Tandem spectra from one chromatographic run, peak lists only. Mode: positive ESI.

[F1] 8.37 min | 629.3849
mz <- c(90.9767, 135.1076, 207.0337, 224.0718, 266.0120, 267.0030, 357.1541, 381.3134, 583.8885, 610.6144, 626.2196, 626.9041, 627.7047, 629.3768)
intensity <- c(22, 17, 16, 19, 18, 21, 16, 22, 17, 18, 19, 31, 20, 100)

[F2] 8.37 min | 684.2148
mz <- c(108.0847, 149.0423, 221.0839, 239.0926, 281.0531, 295.0984, 299.0674, 355.0676, 355.7375, 359.0266, 360.0302, 361.0231, 419.0103, 430.0847)
intensity <- c(30, 100, 56, 58, 47, 49, 50, 48, 33, 39, 36, 31, 33, 34)

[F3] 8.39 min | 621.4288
mz <- c(210.0542, 229.0023, 311.2982, 314.2126, 353.2265, 458.2319, 519.2974, 553.4910, 577.3371, 616.7671, 619.1217, 619.3842, 619.4451, 619.5728)
intensity <- c(37, 42, 50, 50, 45, 46, 45, 43, 42, 44, 36, 100, 40, 39)

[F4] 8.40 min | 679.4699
mz <- c(129.9979, 149.0439, 221.0816, 259.1233, 278.1579, 281.0533, 327.0776, 338.3384, 339.3386, 341.0181, 567.3381, 676.4400, 677.4636, 677.4806)
intensity <- c(81, 73, 94, 74, 77, 83, 73, 79, 77, 79, 100, 94, 81, 90)

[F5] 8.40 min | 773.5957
mz <- c(124.1027, 163.1166, 191.2273, 219.1707, 220.1801, 237.1114, 276.1500, 305.1754, 413.2488, 421.9442, 543.4047, 580.0326, 612.3955, 770.1149)
intensity <- c(40, 39, 40, 100, 39, 42, 35, 58, 36, 36, 37, 42, 35, 49)

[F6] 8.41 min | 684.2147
mz <- c(149.0479, 150.0465, 207.0319, 221.0876, 222.0810, 225.0447, 226.0477, 266.9964, 283.0265, 285.0051, 341.0164, 342.0225, 343.0128, 680.4703)
intensity <- c(35, 34, 40, 100, 48, 75, 42, 37, 40, 50, 57, 46, 40, 51)

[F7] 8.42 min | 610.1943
mz <- c(147.0672, 221.0824, 239.0875, 252.8777, 267.0011, 268.0010, 283.0333, 285.0052, 288.0093, 299.0537, 326.9553, 400.9922, 439.1938, 525.3061)
intensity <- c(74, 44, 32, 46, 100, 29, 37, 63, 29, 70, 43, 56, 35, 31)

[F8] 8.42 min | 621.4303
mz <- c(107.0854, 109.1050, 123.0385, 129.9865, 147.0814, 221.1112, 301.2395, 340.3564, 374.2148, 442.2104, 519.3111, 586.3434, 604.7314, 619.3988)
intensity <- c(53, 52, 45, 45, 47, 49, 46, 55, 46, 52, 46, 47, 55, 100)

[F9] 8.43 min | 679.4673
mz <- c(90.9786, 165.0913, 204.9939, 207.0335, 213.1550, 276.1533, 283.0387, 342.2301, 400.9889, 405.1805, 443.2490, 677.4468, 677.4789, 677.9233)
intensity <- c(39, 44, 38, 50, 46, 42, 38, 47, 46, 49, 47, 100, 57, 60)

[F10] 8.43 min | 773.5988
mz <- c(117.0876, 132.9899, 149.0479, 177.0907, 195.9571, 219.1751, 355.0757, 356.0789, 368.2098, 509.3385, 757.9954, 770.8304, 771.4789, 771.5130)
intensity <- c(22, 17, 15, 20, 16, 100, 15, 18, 20, 22, 20, 27, 16, 22)

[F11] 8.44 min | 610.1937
mz <- c(221.0870, 225.0389, 239.0921, 267.0001, 281.0488, 285.0138, 299.0595, 301.0629, 355.0673, 356.0666, 357.0641, 400.9754, 418.9884, 549.1675)
intensity <- c(100, 28, 33, 33, 58, 33, 33, 33, 69, 33, 39, 33, 30, 28)

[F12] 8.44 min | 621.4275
mz <- c(122.0975, 162.0974, 268.9931, 311.2908, 340.3471, 347.2108, 514.3242, 516.3303, 546.6890, 584.7099, 616.9145, 618.4510, 619.0469, 619.4131)
intensity <- c(62, 66, 55, 56, 57, 57, 62, 58, 80, 57, 60, 100, 65, 80)

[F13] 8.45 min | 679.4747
mz <- c(149.0501, 171.0642, 172.1880, 217.0485, 221.0842, 359.0368, 374.1488, 429.0939, 494.2043, 495.2757, 558.3472, 660.4362, 676.4246, 677.4474)
intensity <- c(77, 62, 56, 72, 65, 100, 54, 53, 53, 92, 56, 61, 62, 96)

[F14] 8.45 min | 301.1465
mz <- c(98.0985, 146.0897, 151.1153, 172.1175, 197.8167, 198.1307, 200.1525, 211.1370, 212.2388, 232.0934, 255.1940, 269.1074, 274.1555, 299.2151)
intensity <- c(42, 56, 51, 47, 49, 60, 48, 55, 100, 55, 46, 44, 48, 43)

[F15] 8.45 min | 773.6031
mz <- c(163.1088, 219.1749, 220.1775, 357.0667, 415.0425, 416.7106, 493.3331, 509.3397, 535.3127, 537.4078, 585.7161, 631.4386, 682.6129, 771.1470)
intensity <- c(18, 100, 22, 23, 19, 19, 19, 31, 19, 29, 22, 19, 20, 19)

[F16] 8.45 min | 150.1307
mz <- c(106.0682, 109.0155, 109.0882, 117.9763, 120.0787, 121.0882, 130.0635, 131.0687, 132.0800, 133.0746, 134.0897, 135.1066, 136.1010, 148.1040)
intensity <- c(100, 47, 41, 55, 40, 59, 38, 42, 33, 64, 54, 36, 36, 46)

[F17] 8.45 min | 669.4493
mz <- c(95.0921, 140.0774, 158.9680, 177.1620, 269.8719, 284.2719, 311.2798, 355.1738, 568.3143, 586.8969, 596.8909, 663.7496, 667.4570, 667.9055)
intensity <- c(98, 82, 86, 98, 86, 98, 96, 86, 86, 94, 94, 100, 86, 100)

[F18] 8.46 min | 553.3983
mz <- c(95.9715, 155.0604, 177.0405, 225.0440, 337.2558, 355.0656, 370.2176, 386.2610, 387.2278, 465.2287, 527.2010, 550.6138, 551.3717, 551.3789)
intensity <- c(31, 31, 34, 36, 38, 33, 31, 34, 36, 31, 34, 47, 100, 39)

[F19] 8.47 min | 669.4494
mz <- c(129.9956, 147.0621, 184.8901, 216.1028, 226.9568, 268.0119, 295.1085, 401.3039, 469.1003, 593.1827, 593.3330, 626.3737, 652.7722, 666.4222)
intensity <- c(69, 66, 90, 76, 72, 66, 88, 65, 66, 78, 69, 81, 100, 81)

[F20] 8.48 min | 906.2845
mz <- c(167.0594, 207.0307, 208.0274, 221.0837, 225.0492, 240.0890, 281.0512, 341.0185, 355.0654, 356.0671, 359.0306, 429.0919, 438.7894, 814.8096)
intensity <- c(38, 38, 37, 64, 39, 39, 43, 57, 100, 62, 39, 36, 34, 35)

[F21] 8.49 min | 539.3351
mz <- c(146.0987, 225.0655, 226.8455, 265.9444, 291.0954, 410.7776, 441.2166, 442.2131, 444.3865, 497.2786, 498.2845, 500.2986, 526.1336, 539.3280)
intensity <- c(14, 14, 14, 14, 13, 13, 49, 19, 14, 100, 62, 15, 15, 37)

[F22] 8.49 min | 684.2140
mz <- c(147.0663, 149.0437, 162.0551, 207.0370, 226.0450, 239.0969, 341.0186, 342.0400, 355.0757, 359.0242, 373.2078, 589.5205, 680.4581, 680.9738)
intensity <- c(77, 75, 54, 75, 50, 68, 72, 53, 56, 56, 54, 53, 100, 54)

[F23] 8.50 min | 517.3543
mz <- c(123.1154, 135.1149, 151.9514, 171.0077, 175.9542, 251.0450, 252.0547, 307.1083, 308.1276, 343.1743, 363.1719, 364.1779, 469.0067, 515.3865)
intensity <- c(30, 22, 27, 22, 23, 100, 42, 68, 31, 23, 73, 42, 26, 40)

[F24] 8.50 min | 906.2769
mz <- c(149.0435, 223.0828, 247.2459, 263.1798, 281.0554, 299.0597, 326.9562, 341.0211, 355.0705, 356.0725, 359.0153, 417.0416, 429.0885, 432.0811)
intensity <- c(42, 43, 26, 26, 42, 26, 30, 35, 100, 28, 46, 27, 36, 32)

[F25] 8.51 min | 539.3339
mz <- c(135.0106, 173.1353, 184.8923, 199.1268, 337.0152, 402.7932, 441.2156, 442.2195, 497.2777, 498.2806, 499.2936, 537.3170, 537.3475, 537.3973)
intensity <- c(9, 9, 13, 9, 9, 9, 27, 13, 100, 35, 9, 11, 11, 24)

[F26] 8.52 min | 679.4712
mz <- c(141.1660, 175.1181, 193.0900, 227.2262, 359.0150, 437.2614, 511.2421, 511.2772, 547.3193, 558.0905, 583.3843, 620.6793, 655.4254, 677.4532)
intensity <- c(58, 69, 58, 60, 54, 58, 100, 74, 54, 58, 57, 57, 62, 60)

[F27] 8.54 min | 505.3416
mz <- c(135.0013, 202.9018, 209.9420, 221.1174, 227.1150, 264.1327, 274.8257, 333.2585, 463.2908, 464.1652, 486.4141, 500.4863, 502.5276, 503.3404)
intensity <- c(73, 66, 92, 78, 80, 69, 100, 68, 75, 66, 69, 83, 66, 75)

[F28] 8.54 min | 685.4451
mz <- c(149.0418, 167.0505, 214.0045, 222.0822, 225.0502, 285.0046, 300.0665, 304.8153, 341.0164, 355.0698, 357.0704, 359.0324, 683.4377, 683.5043)
intensity <- c(54, 60, 58, 56, 54, 79, 78, 65, 88, 70, 56, 55, 54, 100)

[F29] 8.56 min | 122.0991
mz <- c(56.9347, 57.9105, 61.0710, 67.9028, 72.0800, 75.9251, 91.0413, 93.0693, 94.0665, 106.0657, 107.0729, 108.0827, 120.0778, 122.0974)
intensity <- c(18, 9, 17, 12, 17, 14, 18, 12, 15, 100, 31, 7, 15, 12)

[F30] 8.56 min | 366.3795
mz <- c(88.0768, 100.1138, 135.0961, 149.0918, 149.1258, 182.1509, 184.1144, 200.2048, 212.1423, 256.1940, 280.1735, 284.2949, 285.2995, 286.2997)
intensity <- c(14, 22, 12, 13, 12, 14, 15, 14, 14, 14, 12, 100, 21, 23)

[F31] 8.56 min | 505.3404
mz <- c(109.1010, 165.1248, 175.0390, 184.8939, 195.0974, 203.1801, 336.2043, 465.8561, 466.3846, 481.7330, 484.4408, 495.4985, 503.4307, 505.3338)
intensity <- c(16, 18, 20, 13, 15, 13, 14, 16, 15, 14, 14, 17, 26, 100)

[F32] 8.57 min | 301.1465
mz <- c(91.0584, 171.1193, 183.0998, 198.1197, 199.1293, 212.2379, 214.1152, 217.1136, 252.1642, 254.1466, 276.1404, 284.1183, 286.1246, 298.8404)
intensity <- c(100, 65, 43, 67, 49, 87, 49, 46, 45, 43, 43, 52, 63, 52)

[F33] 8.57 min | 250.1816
mz <- c(92.0487, 174.1002, 176.1440, 178.0802, 207.1254, 219.0888, 222.1218, 223.1225, 224.1434, 235.1256, 248.1100, 248.1476, 248.2392, 250.1802)
intensity <- c(45, 44, 31, 37, 40, 52, 100, 55, 36, 36, 39, 45, 38, 48)

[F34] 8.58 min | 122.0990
mz <- c(50.9212, 92.0487, 94.0665, 104.0449, 106.0651, 107.0716, 107.9482, 108.0640, 108.0785, 120.0851, 122.0969)
intensity <- c(23, 47, 33, 19, 100, 77, 11, 23, 30, 27, 34)

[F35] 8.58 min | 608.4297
mz <- c(221.0857, 266.9955, 268.9873, 281.0525, 285.0083, 299.0634, 344.9698, 355.0703, 378.4081, 400.9894, 605.0894, 605.4073, 606.4089, 606.4953)
intensity <- c(64, 59, 52, 59, 100, 42, 52, 49, 39, 74, 42, 49, 39, 44)

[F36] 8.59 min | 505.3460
mz <- c(111.0450, 125.1271, 129.9850, 147.0429, 147.1154, 161.0985, 184.8848, 274.1662, 297.1534, 417.2279, 503.3237, 503.4061, 503.4120, 503.8356)
intensity <- c(43, 44, 56, 53, 43, 44, 47, 48, 45, 45, 100, 45, 53, 60)

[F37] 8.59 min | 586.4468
mz <- c(96.9823, 159.0036, 174.0293, 306.1120, 307.1272, 313.2999, 362.1869, 363.1848, 393.1961, 418.2437, 419.2579, 474.3085, 475.3119, 530.3812)
intensity <- c(23, 21, 20, 38, 29, 20, 43, 32, 20, 66, 39, 100, 50, 24)

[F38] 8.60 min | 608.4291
mz <- c(149.0474, 167.0716, 179.0616, 221.0849, 248.9884, 267.0040, 281.0471, 285.0110, 299.0652, 355.0763, 383.4695, 418.9956, 581.8656, 605.4294)
intensity <- c(52, 30, 30, 48, 30, 100, 36, 78, 42, 57, 32, 37, 31, 31)

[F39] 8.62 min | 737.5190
mz <- c(90.9748, 135.1007, 153.1408, 157.1768, 465.1646, 583.3068, 604.3550, 617.2224, 623.3889, 646.4621, 669.6765, 733.5307, 735.3076, 735.4924)
intensity <- c(54, 55, 56, 54, 60, 57, 60, 73, 65, 67, 79, 60, 63, 100)

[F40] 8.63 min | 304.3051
mz <- c(89.8658, 91.0553, 91.0697, 92.0569, 187.1050, 188.2119, 204.1806, 212.2352, 213.2364, 228.0606, 236.1410, 258.1951, 291.7470, 293.7698)
intensity <- c(27, 66, 29, 25, 29, 32, 27, 100, 60, 27, 29, 23, 30, 23)

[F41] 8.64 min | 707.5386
mz <- c(122.0969, 123.1005, 145.0945, 282.1593, 297.9497, 418.2470, 439.1981, 475.3251, 482.7248, 530.3857, 542.6443, 661.4659, 664.3253, 705.4672)
intensity <- c(100, 19, 14, 15, 15, 38, 15, 16, 15, 20, 16, 16, 15, 43)

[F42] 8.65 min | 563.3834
mz <- c(109.1051, 175.1521, 217.0988, 222.9559, 227.1029, 336.2625, 377.7422, 461.5101, 478.2270, 521.3998, 523.4059, 560.3743, 561.3938, 563.3760)
intensity <- c(10, 10, 8, 8, 8, 9, 8, 9, 9, 9, 9, 9, 27, 100)

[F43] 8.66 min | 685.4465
mz <- c(107.9605, 130.0797, 228.1989, 257.1281, 260.0919, 275.2645, 314.1846, 344.0147, 347.3932, 355.0734, 359.0217, 402.9763, 489.2932, 494.4886)
intensity <- c(52, 66, 65, 48, 51, 48, 50, 50, 58, 47, 100, 50, 59, 74)

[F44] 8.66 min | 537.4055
mz <- c(98.0968, 129.9941, 213.7948, 255.0578, 285.7979, 315.1837, 336.7773, 369.0927, 468.0233, 489.3504, 497.2763, 499.7070, 510.3474, 534.2990)
intensity <- c(46, 100, 43, 57, 44, 49, 55, 43, 48, 44, 43, 44, 57, 48)

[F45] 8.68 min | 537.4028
mz <- c(129.9844, 157.0646, 190.8810, 197.9656, 211.1492, 221.9676, 276.3025, 279.1417, 369.0624, 408.7947, 475.2289, 477.8531, 497.2678, 534.2994)
intensity <- c(45, 48, 59, 43, 41, 48, 42, 56, 47, 53, 42, 52, 42, 100)

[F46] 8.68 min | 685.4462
mz <- c(99.0869, 129.9980, 209.1209, 284.9912, 341.0203, 408.2516, 414.7761, 487.1518, 496.2830, 499.2981, 524.1624, 645.3624, 663.7668, 683.4247)
intensity <- c(71, 46, 43, 43, 48, 56, 49, 48, 48, 44, 60, 53, 63, 100)

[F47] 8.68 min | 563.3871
mz <- c(97.1039, 135.1493, 137.1348, 163.1588, 172.1153, 186.8847, 199.1323, 203.1376, 293.8758, 395.8369, 534.7964, 561.3636, 561.3969, 561.6927)
intensity <- c(73, 61, 52, 54, 68, 51, 54, 52, 68, 67, 75, 52, 100, 61)

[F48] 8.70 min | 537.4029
mz <- c(99.0572, 157.0970, 197.9768, 252.2496, 260.1113, 339.9112, 349.0871, 381.7995, 489.4652, 534.3505, 535.3718, 535.8325, 535.8647, 537.3954)
intensity <- c(7, 9, 12, 7, 8, 6, 10, 6, 9, 7, 10, 7, 7, 100)

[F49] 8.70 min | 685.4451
mz <- c(149.0481, 210.0257, 232.0849, 243.9393, 356.0492, 511.9902, 547.8546, 566.2112, 585.5540, 586.4453, 682.7292, 683.3907, 683.4470, 685.4399)
intensity <- c(12, 16, 11, 13, 11, 14, 12, 15, 11, 12, 11, 15, 20, 100)

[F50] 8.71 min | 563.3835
mz <- c(111.0429, 114.0878, 133.1002, 183.1111, 202.1572, 216.9787, 238.1733, 311.2811, 452.2958, 481.2832, 497.3654, 523.8617, 561.3931, 561.5145)
intensity <- c(48, 45, 43, 38, 35, 43, 41, 47, 47, 40, 39, 45, 100, 55)

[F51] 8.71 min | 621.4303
mz <- c(168.9393, 170.9390, 240.9589, 242.9572, 333.0630, 409.1488, 410.1516, 411.1454, 537.4064, 577.3414, 578.3328, 579.3284, 581.3107, 619.4036)
intensity <- c(43, 43, 100, 42, 50, 89, 73, 50, 62, 42, 100, 93, 58, 45)

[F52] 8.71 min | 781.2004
mz <- c(105.9579, 122.0994, 129.9857, 162.1460, 199.1407, 214.1210, 224.0596, 227.0408, 285.0114, 357.0641, 360.0223, 712.4701, 779.5152, 781.1925)
intensity <- c(16, 16, 20, 16, 18, 17, 25, 17, 24, 25, 20, 16, 29, 100)

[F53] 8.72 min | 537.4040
mz <- c(155.9617, 156.0810, 158.9695, 224.0096, 282.2825, 283.8167, 300.8293, 362.2050, 371.2085, 385.0033, 430.2663, 452.0297, 472.8201, 522.1372)
intensity <- c(73, 97, 85, 70, 82, 100, 68, 68, 75, 68, 72, 73, 70, 75)

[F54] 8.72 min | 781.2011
mz <- c(106.0707, 122.0978, 147.0697, 223.0627, 225.0583, 281.0573, 284.0448, 287.0022, 299.0597, 355.0780, 359.0415, 452.8044, 539.3956, 781.1935)
intensity <- c(15, 18, 13, 14, 21, 14, 14, 13, 18, 23, 20, 16, 17, 100)

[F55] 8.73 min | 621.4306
mz <- c(168.9372, 224.9415, 240.9602, 241.9642, 242.9584, 343.8344, 409.1409, 411.1478, 537.4016, 578.3380, 579.3430, 580.3331, 619.3884, 619.4406)
intensity <- c(36, 25, 47, 42, 100, 22, 60, 37, 40, 28, 64, 31, 25, 23)

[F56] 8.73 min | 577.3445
mz <- c(106.0030, 155.0608, 168.9363, 193.0596, 222.8286, 240.9589, 242.9556, 331.1620, 409.1443, 409.4070, 411.1433, 523.6892, 574.3535, 574.3964)
intensity <- c(33, 27, 27, 25, 25, 100, 51, 25, 65, 32, 44, 28, 48, 47)

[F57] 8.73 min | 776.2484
mz <- c(147.0631, 149.0471, 207.0341, 223.0667, 225.0443, 266.9965, 281.0497, 285.0119, 299.0634, 341.0153, 355.0682, 359.0316, 371.0988, 430.0827)
intensity <- c(31, 25, 27, 30, 25, 35, 68, 55, 45, 39, 100, 39, 28, 31)

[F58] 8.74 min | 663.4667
mz <- c(251.0438, 289.1053, 346.1708, 357.2486, 385.1517, 440.2106, 495.2651, 496.2639, 537.3915, 551.3262, 552.3298, 607.3840, 608.3884, 661.4691)
intensity <- c(31, 43, 41, 31, 44, 40, 68, 75, 35, 100, 43, 96, 77, 39)

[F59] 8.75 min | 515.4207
mz <- c(89.0064, 103.0243, 104.9983, 107.0898, 111.9088, 115.0200, 116.0199, 143.0162, 144.0238, 161.0305, 289.1188, 415.8228, 511.8375, 513.4110)
intensity <- c(27, 18, 56, 18, 22, 40, 20, 100, 23, 31, 19, 20, 20, 34)

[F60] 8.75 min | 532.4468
mz <- c(104.9996, 115.0232, 143.0166, 148.9292, 160.0898, 216.8705, 318.7986, 369.2145, 399.3971, 488.8229, 506.0320, 529.4080, 529.4802, 530.4588)
intensity <- c(17, 22, 100, 14, 14, 16, 15, 15, 15, 19, 14, 26, 16, 31)

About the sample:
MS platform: maXis
Preparation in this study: Stock compounds (10 mM DMSO) pooled per row into methanol, diluted to 10 µM; Kinetex C18 column, 7 min water-acetonitrile gradient with 0.1% formic acid; Bruker maXis qTOF, positive ESI, data-dependent MS/MS.
Sample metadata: run type: standard; extract: methanol; dose: 10 µM
Dataset: NIH Pharmacologically Active Library
Accession: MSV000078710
